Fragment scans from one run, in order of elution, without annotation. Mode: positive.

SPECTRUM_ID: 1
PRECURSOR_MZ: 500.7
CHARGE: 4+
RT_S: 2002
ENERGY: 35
m/e|Relative
549.4|100
491.9|49
427.3|47
482.1|37
337.2|33
483.1|33
491.0|17
511.1|15
477.4|14
586.4|12
$$$$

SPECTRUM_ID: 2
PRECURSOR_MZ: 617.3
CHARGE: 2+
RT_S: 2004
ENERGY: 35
m/e|Relative
960.5|100
889.5|68
301.3|52
608.3|48
345.1|44
933.4|40
726.4|23
246.1|22
274.0|22
770.3|12
$$$$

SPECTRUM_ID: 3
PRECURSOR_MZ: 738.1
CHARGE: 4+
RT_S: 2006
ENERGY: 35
m/e|Relative
823.0|100
913.3|75
875.6|23
846.8|14
685.3|11
675.8|5
484.3|4
905.1|4
680.7|3
840.4|3
$$$$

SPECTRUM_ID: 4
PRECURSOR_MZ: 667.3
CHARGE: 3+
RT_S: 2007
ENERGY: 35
m/e|Relative
427.5|100
1129.5|99
853.5|99
1016.4|63
409.3|55
655.6|49
817.1|43
658.2|43
793.7|36
649.3|36
$$$$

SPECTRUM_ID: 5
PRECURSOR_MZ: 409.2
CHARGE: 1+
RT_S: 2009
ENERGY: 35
m/e|Relative
175.0|100
391.2|83
322.2|71
235.2|36
392.3|26
373.3|24
390.5|21
304.1|10
158.2|9
374.2|9
$$$$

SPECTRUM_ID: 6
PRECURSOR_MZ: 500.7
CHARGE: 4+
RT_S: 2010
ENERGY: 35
m/e|Relative
549.4|100
491.9|75
427.2|32
337.0|24
483.2|20
482.3|20
477.5|18
487.7|14
586.4|13
511.2|11
$$$$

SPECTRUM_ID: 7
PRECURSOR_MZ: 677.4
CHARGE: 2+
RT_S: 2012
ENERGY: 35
m/e|Relative
575.4|100
668.2|64
563.9|64
659.6|57
618.8|54
1034.6|41
610.1|38
658.6|33
921.5|31
579.3|26
$$$$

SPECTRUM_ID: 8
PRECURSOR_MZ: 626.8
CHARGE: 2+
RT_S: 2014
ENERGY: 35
m/e|Relative
960.5|100
889.4|44
952.4|41
301.2|40
608.2|27
726.4|26
464.3|16
292.9|15
265.1|14
611.4|14
$$$$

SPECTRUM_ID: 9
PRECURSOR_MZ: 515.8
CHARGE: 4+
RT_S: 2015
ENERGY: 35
m/e|Relative
620.9|100
550.2|54
649.9|46
583.2|41
506.4|21
497.0|20
653.2|15
498.3|14
824.8|13
527.4|9
$$$$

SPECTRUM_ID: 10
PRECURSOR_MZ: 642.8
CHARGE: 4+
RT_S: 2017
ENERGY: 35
m/e|Relative
778.9|100
624.3|50
625.4|47
634.5|41
633.4|29
614.4|20
741.3|19
579.4|19
557.4|18
840.5|15
$$$$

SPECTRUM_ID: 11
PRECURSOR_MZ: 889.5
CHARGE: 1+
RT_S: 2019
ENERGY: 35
m/e|Relative
478.4|100
871.5|36
606.4|32
719.5|26
301.2|26
611.3|25
460.3|20
870.5|9
854.5|7
656.3|7
$$$$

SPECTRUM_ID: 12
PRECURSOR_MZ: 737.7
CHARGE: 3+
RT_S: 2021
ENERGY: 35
m/e|Relative
1033.3|100
905.2|89
711.1|76
726.4|55
403.3|54
997.8|47
896.7|47
663.5|45
1024.8|43
791.5|41
$$$$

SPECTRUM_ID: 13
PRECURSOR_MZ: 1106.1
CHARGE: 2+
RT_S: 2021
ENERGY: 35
m/e|Relative
1091.6|100
1333.8|91
1547.8|75
1220.7|67
1432.8|65
878.5|63
1548.8|58
956.8|55
991.6|51
779.5|42
$$$$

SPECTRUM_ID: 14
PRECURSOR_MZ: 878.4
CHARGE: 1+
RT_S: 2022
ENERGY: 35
m/e|Relative
860.6|100
861.5|100
850.5|72
765.3|70
843.5|17
833.5|16
761.4|16
779.5|16
664.4|13
551.3|13
$$$$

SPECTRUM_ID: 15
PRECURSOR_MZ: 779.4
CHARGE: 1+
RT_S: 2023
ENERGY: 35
m/e|Relative
762.4|100
761.4|71
751.4|38
666.4|37
664.4|33
551.3|29
480.2|21
744.4|19
734.4|15
534.4|12
$$$$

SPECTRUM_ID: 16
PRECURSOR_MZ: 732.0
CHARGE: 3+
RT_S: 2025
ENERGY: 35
m/e|Relative
663.4|100
766.4|99
702.2|74
1024.7|64
878.6|62
767.1|55
989.0|53
1074.6|51
896.5|50
839.9|45
$$$$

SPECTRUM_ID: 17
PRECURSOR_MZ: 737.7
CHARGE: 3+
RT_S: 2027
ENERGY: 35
m/e|Relative
1033.3|100
905.2|94
896.7|63
726.4|62
403.3|61
997.8|55
710.9|54
663.4|50
791.5|45
1024.5|43
$$$$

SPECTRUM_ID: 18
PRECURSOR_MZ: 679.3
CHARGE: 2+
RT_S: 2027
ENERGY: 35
m/e|Relative
782.5|100
895.5|45
558.2|24
1058.7|24
445.1|22
530.1|15
661.4|12
552.4|9
659.3|9
1030.4|8
$$$$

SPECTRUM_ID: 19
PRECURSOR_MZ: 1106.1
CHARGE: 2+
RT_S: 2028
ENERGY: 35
m/e|Relative
1091.6|100
1333.8|81
1547.8|76
1432.7|59
878.5|59
991.6|59
1088.9|57
1548.8|54
1220.6|54
956.8|52
$$$$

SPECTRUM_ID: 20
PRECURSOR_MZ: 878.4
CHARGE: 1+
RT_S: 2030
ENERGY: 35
m/e|Relative
861.5|100
860.5|85
850.6|61
765.3|58
843.4|15
761.4|15
833.5|15
779.5|12
664.5|11
551.3|11
$$$$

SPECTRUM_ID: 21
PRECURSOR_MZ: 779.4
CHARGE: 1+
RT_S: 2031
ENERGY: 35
m/e|Relative
762.4|100
761.4|81
751.5|40
666.5|38
664.4|31
551.3|30
480.3|22
744.4|19
734.4|16
647.4|12
$$$$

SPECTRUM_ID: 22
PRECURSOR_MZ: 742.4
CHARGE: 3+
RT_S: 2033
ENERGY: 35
m/e|Relative
711.1|100
677.5|93
731.1|82
766.7|71
805.6|68
1033.6|62
530.4|58
417.3|57
840.1|54
878.5|53
$$$$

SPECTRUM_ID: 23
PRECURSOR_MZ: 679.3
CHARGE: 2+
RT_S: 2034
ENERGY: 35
m/e|Relative
782.5|100
895.5|43
1058.6|26
445.0|21
558.3|19
661.6|16
530.0|15
1030.4|9
552.3|8
576.2|7
$$$$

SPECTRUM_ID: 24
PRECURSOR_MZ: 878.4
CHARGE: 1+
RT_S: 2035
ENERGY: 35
m/e|Relative
861.5|100
860.6|72
850.5|63
765.5|48
843.5|18
833.5|15
761.4|15
860.0|14
551.3|13
664.4|13
$$$$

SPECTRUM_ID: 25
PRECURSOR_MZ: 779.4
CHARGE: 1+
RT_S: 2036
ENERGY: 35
m/e|Relative
762.4|100
761.4|76
666.4|38
751.4|36
664.4|33
551.3|29
480.3|21
744.4|18
734.4|15
647.3|12
$$$$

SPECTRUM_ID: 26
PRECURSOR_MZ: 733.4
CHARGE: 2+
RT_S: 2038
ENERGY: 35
m/e|Relative
1165.5|100
889.5|87
960.6|85
301.2|64
464.3|57
577.4|45
767.1|44
611.4|37
855.4|36
1002.3|34
$$$$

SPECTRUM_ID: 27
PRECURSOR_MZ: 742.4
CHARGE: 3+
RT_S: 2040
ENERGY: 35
m/e|Relative
711.1|100
731.1|86
677.5|84
805.5|65
766.4|61
905.2|54
878.5|53
417.3|53
530.4|49
1033.1|43
$$$$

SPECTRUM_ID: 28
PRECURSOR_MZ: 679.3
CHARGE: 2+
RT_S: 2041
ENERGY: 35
m/e|Relative
782.5|100
895.6|43
1058.6|26
558.4|20
445.1|18
661.5|17
530.1|16
576.3|11
659.4|8
1030.3|8
$$$$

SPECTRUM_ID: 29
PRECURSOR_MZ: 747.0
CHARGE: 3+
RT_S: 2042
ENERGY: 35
m/e|Relative
919.2|100
1047.4|86
575.0|71
1011.8|59
735.6|58
691.4|47
725.0|44
711.0|42
453.9|37
976.5|34
$$$$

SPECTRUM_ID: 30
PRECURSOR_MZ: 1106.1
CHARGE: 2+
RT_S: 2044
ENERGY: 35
m/e|Relative
1088.7|100
1091.6|74
1333.7|70
1547.9|58
1087.4|56
1220.7|55
878.5|50
956.9|41
1432.7|39
991.6|39
$$$$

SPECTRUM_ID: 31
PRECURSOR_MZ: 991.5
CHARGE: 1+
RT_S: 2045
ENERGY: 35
m/e|Relative
974.6|100
973.5|99
878.5|68
963.5|63
946.5|27
860.5|20
892.5|20
956.5|17
877.9|13
664.3|11
$$$$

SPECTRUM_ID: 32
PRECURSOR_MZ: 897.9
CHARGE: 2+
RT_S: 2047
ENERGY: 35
m/e|Relative
777.5|100
1000.4|41
690.4|35
880.2|28
447.3|19
1018.5|16
1330.6|14
1003.7|13
633.5|12
1087.5|9
$$$$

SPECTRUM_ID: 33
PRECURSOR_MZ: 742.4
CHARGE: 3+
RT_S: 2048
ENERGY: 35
m/e|Relative
711.1|100
766.6|71
677.5|68
1033.4|60
805.5|59
731.0|59
417.2|56
530.3|52
878.4|46
1024.6|44
$$$$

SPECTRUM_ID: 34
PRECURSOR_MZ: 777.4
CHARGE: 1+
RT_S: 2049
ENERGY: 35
m/e|Relative
759.5|100
760.5|81
633.6|31
447.3|31
742.5|21
758.9|20
741.4|18
586.3|16
733.5|13
715.5|12
$$$$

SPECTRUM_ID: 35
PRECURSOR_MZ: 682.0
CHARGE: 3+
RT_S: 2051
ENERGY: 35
m/e|Relative
662.6|100
703.5|77
663.5|74
590.4|59
664.5|59
670.4|47
671.3|40
949.8|37
727.9|36
719.1|32
$$$$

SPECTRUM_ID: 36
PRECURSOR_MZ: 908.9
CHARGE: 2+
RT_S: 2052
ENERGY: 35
m/e|Relative
891.5|100
886.9|99
878.8|77
887.8|74
900.7|64
890.7|56
900.0|50
877.8|46
895.1|42
895.8|41
$$$$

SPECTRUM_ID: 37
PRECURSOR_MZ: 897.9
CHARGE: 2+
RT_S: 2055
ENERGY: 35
m/e|Relative
777.5|100
1000.4|41
690.4|37
880.2|29
447.3|20
1018.4|17
1330.6|16
1003.7|13
1087.5|12
633.5|12
$$$$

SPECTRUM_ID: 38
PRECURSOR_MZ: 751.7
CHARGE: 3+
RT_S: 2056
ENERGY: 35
m/e|Relative
574.9|100
1047.3|69
724.8|61
919.2|60
733.4|60
453.9|49
805.5|45
510.4|45
740.6|45
789.1|41
$$$$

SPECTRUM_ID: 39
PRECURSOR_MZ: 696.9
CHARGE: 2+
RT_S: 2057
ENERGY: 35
m/e|Relative
331.3|100
604.9|74
1137.5|73
1208.6|64
1044.5|63
1062.4|47
679.3|40
920.4|37
545.4|34
687.6|26
$$$$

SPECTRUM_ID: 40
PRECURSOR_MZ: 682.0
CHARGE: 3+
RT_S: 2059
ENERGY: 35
m/e|Relative
663.5|100
664.5|43
662.5|33
703.4|29
672.3|21
671.5|19
669.8|19
653.4|19
650.8|15
659.5|15
$$$$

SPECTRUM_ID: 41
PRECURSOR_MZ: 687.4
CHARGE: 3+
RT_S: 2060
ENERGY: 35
m/e|Relative
768.1|100
824.7|85
874.0|24
784.5|23
527.3|23
665.6|20
677.9|19
664.8|17
669.2|17
620.9|16
$$$$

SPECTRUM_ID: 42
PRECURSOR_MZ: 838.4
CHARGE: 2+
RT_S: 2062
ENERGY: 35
m/e|Relative
1105.7|100
1018.6|78
571.3|17
658.4|15
640.3|13
1275.7|13
553.3|12
440.2|7
1218.9|6
1166.6|6
$$$$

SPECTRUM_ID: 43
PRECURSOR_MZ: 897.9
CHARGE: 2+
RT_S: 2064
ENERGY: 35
m/e|Relative
777.5|100
1000.4|42
690.4|37
880.0|22
447.3|19
1018.4|18
1330.5|14
1003.6|13
880.6|13
1087.5|12
$$$$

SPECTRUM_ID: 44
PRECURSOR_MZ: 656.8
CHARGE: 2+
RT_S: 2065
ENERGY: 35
m/e|Relative
1050.6|100
636.3|34
749.5|31
935.6|20
235.1|18
564.2|11
508.3|11
647.8|10
378.2|9
263.1|9
$$$$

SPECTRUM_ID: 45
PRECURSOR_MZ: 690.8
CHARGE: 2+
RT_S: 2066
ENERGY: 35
m/e|Relative
682.7|100
661.0|82
673.6|73
660.4|67
674.5|65
821.5|64
984.6|43
669.8|36
734.4|36
272.3|34
$$$$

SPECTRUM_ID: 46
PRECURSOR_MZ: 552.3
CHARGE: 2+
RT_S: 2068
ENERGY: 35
m/e|Relative
534.4|100
719.4|77
889.5|62
606.4|59
533.4|40
535.3|26
498.3|23
480.3|18
478.3|18
385.1|15
$$$$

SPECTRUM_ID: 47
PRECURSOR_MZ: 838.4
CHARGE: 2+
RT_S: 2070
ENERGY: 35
m/e|Relative
1105.6|100
1018.6|78
571.2|19
658.3|16
640.3|13
1275.7|12
553.3|12
440.2|8
820.4|6
1442.6|6
$$$$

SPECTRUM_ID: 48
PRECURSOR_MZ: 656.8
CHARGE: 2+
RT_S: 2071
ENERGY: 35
m/e|Relative
1050.5|100
636.4|39
749.5|30
647.2|22
935.6|18
235.2|16
648.1|12
639.1|10
638.2|9
508.3|9
$$$$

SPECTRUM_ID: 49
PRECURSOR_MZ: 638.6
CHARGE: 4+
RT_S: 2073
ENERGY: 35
m/e|Relative
1006.8|100
850.2|95
409.3|78
753.4|40
1015.6|28
620.3|23
972.1|18
609.4|18
621.3|17
1016.4|17
$$$$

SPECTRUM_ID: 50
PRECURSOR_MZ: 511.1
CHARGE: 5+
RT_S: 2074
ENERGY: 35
m/e|Relative
565.4|100
409.2|44
602.2|17
850.7|16
671.6|14
561.0|13
665.7|12
859.6|12
841.2|11
703.2|11
$$$$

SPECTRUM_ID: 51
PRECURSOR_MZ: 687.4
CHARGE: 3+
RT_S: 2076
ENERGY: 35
m/e|Relative
768.2|100
824.7|81
874.3|29
784.5|19
527.4|16
739.5|15
669.2|13
621.0|13
583.2|11
440.3|11
$$$$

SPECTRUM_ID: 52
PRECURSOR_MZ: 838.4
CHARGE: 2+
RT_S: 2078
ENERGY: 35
m/e|Relative
1105.7|100
1018.6|75
571.3|16
640.4|15
658.4|13
553.3|11
820.5|11
1275.8|11
440.2|8
1166.5|6
$$$$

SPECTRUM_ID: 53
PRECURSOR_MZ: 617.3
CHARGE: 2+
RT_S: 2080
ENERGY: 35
m/e|Relative
960.5|100
889.5|59
608.5|55
933.4|50
301.2|47
345.2|40
599.2|27
726.4|26
246.0|23
274.0|19
$$$$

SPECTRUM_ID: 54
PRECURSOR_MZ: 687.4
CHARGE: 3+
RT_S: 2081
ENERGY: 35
m/e|Relative
768.0|100
824.5|86
874.1|32
784.5|30
527.4|25
825.2|24
768.6|22
649.9|20
739.6|20
440.3|17
$$$$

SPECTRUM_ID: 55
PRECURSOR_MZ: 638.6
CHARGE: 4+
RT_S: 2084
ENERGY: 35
m/e|Relative
850.3|100
1006.8|87
409.4|72
620.3|59
621.2|33
629.2|26
1016.3|24
1015.5|23
609.4|23
753.2|23
$$$$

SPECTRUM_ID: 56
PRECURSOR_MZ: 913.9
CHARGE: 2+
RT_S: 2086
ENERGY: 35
m/e|Relative
777.5|100
1032.4|37
690.5|36
890.6|26
895.9|25
1050.5|19
447.3|16
896.6|15
1362.6|12
1380.5|11
$$$$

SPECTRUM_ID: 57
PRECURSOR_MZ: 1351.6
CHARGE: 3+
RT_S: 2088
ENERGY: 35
m/e|Relative
1555.4|100
1700.7|44
1256.1|31
1738.0|20
1474.2|17
1701.4|15
1619.8|14
1482.1|13
1883.5|13
1627.9|12
$$$$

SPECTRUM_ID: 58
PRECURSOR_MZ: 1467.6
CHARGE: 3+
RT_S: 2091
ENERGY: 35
m/e|Relative
1449.8|100
890.3|46
1448.7|42
1403.8|40
698.4|39
961.4|35
1394.2|29
474.0|27
1370.8|26
1155.9|23
$$$$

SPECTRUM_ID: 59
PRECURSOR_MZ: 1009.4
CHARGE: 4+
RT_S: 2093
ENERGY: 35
m/e|Relative
991.7|100
992.6|66
1617.9|62
400.2|59
977.2|58
1248.7|56
1361.8|56
1463.6|50
988.5|49
990.9|42
$$$$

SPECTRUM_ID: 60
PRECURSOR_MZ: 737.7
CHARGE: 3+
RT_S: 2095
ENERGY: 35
m/e|Relative
905.2|100
1033.4|91
726.4|51
403.3|51
896.4|49
1024.9|46
710.9|46
766.7|45
848.7|42
663.5|39
$$$$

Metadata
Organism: Homo sapiens
Instrument: Thermo LTQ XL
Study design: In-gel proteomic characterization of pooled exercise-induced sweat to deepen coverage of the sweat protein content. Pooled sweat was separated on two SDS-PAGE gels with different loading (peptide-based vs protein-based), and gel slices were analysed.
Material: sweat
Fraction: gel slice F
Treatment: exercise on treadmill
Method: gel loaded with 2ug_Protein
Run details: chromatography: Reversed phase; Easy-Spray PepMap 50µm x 150µm, 100Å, 2µm
Study: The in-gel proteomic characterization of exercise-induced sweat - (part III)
